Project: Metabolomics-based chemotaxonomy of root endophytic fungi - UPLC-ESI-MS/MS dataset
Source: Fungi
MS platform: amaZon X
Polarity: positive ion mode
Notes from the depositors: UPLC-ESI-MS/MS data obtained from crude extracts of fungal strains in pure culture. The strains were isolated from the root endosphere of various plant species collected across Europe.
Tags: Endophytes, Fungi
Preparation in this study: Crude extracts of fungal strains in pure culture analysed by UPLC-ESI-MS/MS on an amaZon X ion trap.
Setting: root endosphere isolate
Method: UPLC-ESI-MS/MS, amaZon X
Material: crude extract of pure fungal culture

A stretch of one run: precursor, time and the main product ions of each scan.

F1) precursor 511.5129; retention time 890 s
# tall [above 20% of base peak]
255.099,467.234,227.073
# medium [5-20%]
492.961,405.219,329.210,327.187,361.990,449.135,339.179,421.178,197.040,213.033,423.307,258.147,493.308,495.355,300.366,442.178,195.991,325.334,211.022

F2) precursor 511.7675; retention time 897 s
# tall [above 20% of base peak]
255.121,197.040,327.164,467.299
# medium [5-20%]
493.298,256.100,410.178,369.286,423.367,361.201,215.026,405.159,474.491,283.094,470.241,400.249,495.321,436.459
# short [below 5%]
493.473,494.459,336.147,213.058

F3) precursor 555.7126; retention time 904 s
# tall [above 20% of base peak]
511.167,371.149,512.263,360.084,453.460
# medium [5-20%]
538.388,493.269,361.217,325.241,215.138,537.460,405.128,512.998,343.053,467.152,521.302,518.319,349.022,504.462,206.084,229.109,508.397

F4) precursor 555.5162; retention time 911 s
# tall [above 20% of base peak]
511.190,521.242,512.206,494.215,405.163,493.180
# medium [5-20%]
423.269,377.428,425.179,200.959,521.393,513.116,467.272,537.225,333.085,509.404,379.149,538.321,528.053,517.459,483.115,315.180

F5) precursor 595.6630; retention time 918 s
# tall [above 20% of base peak]
313.145,255.129,577.210,271.154
# medium [5-20%]
314.138,578.208,213.153

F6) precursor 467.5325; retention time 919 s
# tall [above 20% of base peak]
423.212,379.149,447.229,239.123,198.989,359.868,450.441,424.284,355.100,337.743,432.427,393.386,427.178,406.054,457.190,290.147,251.061,422.344,339.222,178.147,187.116,293.022

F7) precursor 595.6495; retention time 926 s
# tall [above 20% of base peak]
313.142,577.261,255.116
# medium [5-20%]
314.162,271.134,578.306,511.144

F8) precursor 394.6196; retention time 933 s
# tall [above 20% of base peak]
134.080,322.243,323.199
# medium [5-20%]
282.180,135.039,324.181

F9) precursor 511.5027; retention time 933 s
# tall [above 20% of base peak]
467.236,493.100,423.181,495.361,335.116,257.057,470.209,375.116,283.155
# medium [5-20%]
285.209,365.085,405.241,458.709,469.116,497.059,443.093,468.128,371.303,287.116,492.374,282.803,443.251

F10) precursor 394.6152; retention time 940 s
# tall [above 20% of base peak]
134.099,323.210,322.210
# medium [5-20%]
135.093,336.211,337.215,324.250
# short [below 5%]
282.174,133.111

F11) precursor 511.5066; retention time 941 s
# tall [above 20% of base peak]
467.160,379.035,468.266,495.256,327.072
# medium [5-20%]
464.476,494.440,465.262,311.209,283.197,170.938,446.197,451.248,449.365,493.190,257.268,454.148,469.142,466.165,273.053,259.132,284.085

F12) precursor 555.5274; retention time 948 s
# tall [above 20% of base peak]
511.193
# medium [5-20%]
371.230,493.174,537.198,393.116,361.162,423.186,421.272,456.309,494.174,510.303,425.167,468.229,405.126,467.283,547.246,457.369,327.101,389.272,442.428,498.116,251.022

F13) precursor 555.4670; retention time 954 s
# tall [above 20% of base peak]
511.198,449.212,512.257,467.192,536.230,303.135,493.146,519.476,423.161,405.029,553.462
# medium [5-20%]
281.115,212.991,497.460,298.178,473.948,510.303,317.092,386.459,195.241,300.303,470.272

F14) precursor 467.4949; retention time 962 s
# tall [above 20% of base peak]
283.195,451.359,423.298,361.184,449.304,379.210,300.209,255.053,335.067,450.171,353.245,326.284,284.991,432.464,327.288,450.939,354.942,424.089,229.236,339.211,131.084,412.178

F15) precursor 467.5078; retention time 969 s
# tall [above 20% of base peak]
239.110,423.147,451.283,337.080,283.142,406.197,284.084,405.183,361.141,285.147,311.006,216.897,247.068,392.345,227.246,449.278,393.241,240.002,410.210,334.973,412.303,424.254

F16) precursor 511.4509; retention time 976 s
# tall [above 20% of base peak]
467.175,468.225,493.236,492.328,327.242,361.104,283.154,509.138,185.959,377.053,495.234,378.995,424.460,449.202,423.202,467.324
# medium [5-20%]
243.147,350.241,466.278,494.434,208.834,437.272

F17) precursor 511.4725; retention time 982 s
# tall [above 20% of base peak]
467.201,283.129
# medium [5-20%]
493.231,327.192,468.141,214.947,423.159,494.253,177.045,379.188,509.224,232.147,449.201,424.240,381.181,335.210,405.195,229.180,483.366,271.240,281.178,369.022

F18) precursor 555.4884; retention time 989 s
# tall [above 20% of base peak]
519.350,511.226,493.210,553.345,361.129,272.334
# medium [5-20%]
371.307,536.286,423.265,453.334,451.365,512.152,348.178,494.209,467.130,232.084,379.124,341.054,536.503,537.308,414.398,515.533

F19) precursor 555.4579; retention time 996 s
# tall [above 20% of base peak]
511.315,512.166,467.229,215.144,449.159,405.127
# medium [5-20%]
501.210,493.290,380.116,539.241,217.022,423.179,371.129,361.103,305.053,494.116,377.178,309.084,273.054,520.553,439.053,529.398

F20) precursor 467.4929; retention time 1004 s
# tall [above 20% of base peak]
423.145,283.037,451.201,239.129,354.988,179.146,325.240,448.293,173.120,255.084,399.264,337.670,405.223,375.267,336.888,343.274
# medium [5-20%]
172.803,335.095,240.026,185.147,307.116,317.022

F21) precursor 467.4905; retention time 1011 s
# tall [above 20% of base peak]
423.164,239.153,421.253,270.113,337.066,450.313,339.125,451.065,355.834,305.239,432.743,405.225,389.272,283.077,291.085,317.022,336.053,449.001,323.053,267.108,425.180,198.928

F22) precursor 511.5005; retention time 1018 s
# tall [above 20% of base peak]
467.242,468.139,423.458,327.206,379.070,493.277,465.317
# medium [5-20%]
509.240,283.025,449.177,362.169,317.148,322.022,405.036,328.183,377.240,397.085,405.355,178.083,284.053,496.201,316.334

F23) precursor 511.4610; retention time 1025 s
# tall [above 20% of base peak]
467.182,327.146,449.255,283.165,493.182,379.130,489.303,495.179
# medium [5-20%]
247.178,450.224,494.386,214.991,468.084,317.089,325.272,257.192,399.366,386.147,423.204,256.252,453.492,491.366

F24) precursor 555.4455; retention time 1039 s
# tall [above 20% of base peak]
511.211,423.153,467.116,493.275,540.365,497.491
# medium [5-20%]
537.335,449.196,424.136,539.407,553.291,513.209,265.241,333.054,494.173,371.120,429.147,512.237,456.459,502.835,317.010,391.147

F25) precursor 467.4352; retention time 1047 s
# tall [above 20% of base peak]
423.178,431.268,200.178,418.657,355.071,368.215,449.208,450.987
# medium [5-20%]
283.110,337.089,451.355,361.110,313.053,177.116,305.271,239.237,450.401,380.097,354.263,247.147,451.806,147.084

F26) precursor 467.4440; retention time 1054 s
# tall [above 20% of base peak]
423.181,337.142,340.202,339.186,355.068,327.224,434.320,449.133,335.097,451.332,311.163,410.334,155.147,133.065,283.057,379.123,398.178,298.022,239.107
# medium [5-20%]
418.126,284.222,224.899

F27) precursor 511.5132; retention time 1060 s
# tall [above 20% of base peak]
467.191,327.153,317.159,216.973
# medium [5-20%]
273.189,494.149,495.326,361.087,377.425,493.296,283.178,423.082,465.271,335.140,295.023,398.116,509.147,399.428,170.991,260.928,492.772,272.243

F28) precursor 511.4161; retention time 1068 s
# tall [above 20% of base peak]
467.259,283.067,423.144,405.230
# medium [5-20%]
309.201,346.147,468.963,339.136,430.181,469.215,470.196,495.206,296.053,428.134,371.154,327.169,492.089,364.772,496.394,442.728,222.116,493.183

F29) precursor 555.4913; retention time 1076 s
# tall [above 20% of base peak]
511.204,467.188,449.216,475.314,538.465,371.179,423.114,537.424,545.911,406.113,512.125,510.366,468.176,405.282,493.186,536.469,547.479,273.991,546.558
# medium [5-20%]
512.279,403.116,259.074

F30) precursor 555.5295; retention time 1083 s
# tall [above 20% of base peak]
511.197,512.205,477.486,405.211,489.084,545.710,530.304,537.204,510.553,491.366,371.168,379.241,361.226,512.734,533.455,245.086,425.398,493.304
# medium [5-20%]
549.866,415.053,529.272,331.212

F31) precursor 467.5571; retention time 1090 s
# tall [above 20% of base peak]
335.109,423.159,366.893,339.136,448.799,354.094,333.144,402.152,417.678,403.462,456.694,434.424,361.207,444.199,406.181,385.995,337.029,309.178,446.930,245.012,336.115,399.179

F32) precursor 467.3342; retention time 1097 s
# tall [above 20% of base peak]
423.142,333.178,447.360,447.800,311.089,336.108,389.182,458.772,444.318,435.086,453.194,337.205,446.982,420.138,460.929,450.250,444.672,259.099,387.091,366.984,425.835,413.436

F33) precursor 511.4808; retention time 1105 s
# tall [above 20% of base peak]
467.202,491.978,362.177,501.837,505.494,493.240,494.398,449.670,446.382
# medium [5-20%]
421.249,468.233,353.001,492.778,457.501,487.870,450.210,493.499,490.991,410.930,483.838,305.165,500.941

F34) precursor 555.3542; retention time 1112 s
# tall [above 20% of base peak]
511.187,455.230,512.135,537.305,493.323,491.571,488.741
# medium [5-20%]
524.709,491.114,532.973,495.183,494.327,405.256,361.122,342.678,513.745,510.652,474.208,456.173,507.608,467.192,507.271

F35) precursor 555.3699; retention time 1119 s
# tall [above 20% of base peak]
511.265,467.176,493.137,512.147,361.069,535.835,537.891,493.333,536.199,273.230,538.460,545.520,330.678,433.055,300.972
# medium [5-20%]
527.991,455.245,455.053,524.742,461.799,553.248,424.103

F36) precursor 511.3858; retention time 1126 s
# tall [above 20% of base peak]
467.137,495.222,503.783,499.565,493.314,405.207,465.701,504.701,451.182,508.942,480.181,438.228,493.679,317.132,423.178,367.116,436.273,506.458,327.200,406.120,356.960,472.243

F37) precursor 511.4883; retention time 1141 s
# tall [above 20% of base peak]
467.178,509.606,484.222,493.106,465.753,447.091,497.022,316.053,482.116,491.988,490.070,388.178
# medium [5-20%]
273.095,474.179,485.517,437.209,452.029,505.107,393.928,438.027,424.128,495.840

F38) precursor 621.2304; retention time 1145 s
# tall [above 20% of base peak]
601.383,602.456,603.491,239.073,577.350,295.102,177.047,302.999,601.702,489.209,572.481,559.136,283.178,533.197,337.188,213.022,476.303,602.027,608.273,483.209
# medium [5-20%]
401.168,215.111

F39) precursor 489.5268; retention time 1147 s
# tall [above 20% of base peak]
295.073,239.016,215.023,444.937,445.255,251.037,401.058,177.024,296.209,383.132,443.929,357.061,471.097,384.096,425.053,313.135,291.928,487.459,189.008,145.136,470.153,455.931

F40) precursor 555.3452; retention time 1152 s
# tall [above 20% of base peak]
511.181,548.218,533.834,450.025,493.320,473.178,417.272,532.428,345.131,493.084,517.959,547.490,349.116,535.336,534.952,544.928,510.662,242.897,509.053,455.803,449.366,497.808

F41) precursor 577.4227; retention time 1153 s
# tall [above 20% of base peak]
533.301,189.058,489.199,565.084,283.143,259.000,546.616,445.216,471.141,239.062,177.041,543.878,540.147,472.239,339.136,548.403,534.364,558.498,195.008,383.116,429.990,484.115

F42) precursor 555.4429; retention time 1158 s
# tall [above 20% of base peak]
511.270,499.420,532.508,467.291,335.022,509.927,514.210,536.679,514.930,493.775,257.149,386.803,527.618,533.084,379.272
# medium [5-20%]
491.806,509.555,491.369,479.272,493.401,259.178,362.940

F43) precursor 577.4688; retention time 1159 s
# tall [above 20% of base peak]
295.111,339.146,163.085,533.009,177.054,383.148,215.037,445.241,427.191,442.178,221.150,188.982,530.158,533.243,471.241,283.044,327.069,401.137,189.173,171.084,239.304,523.994
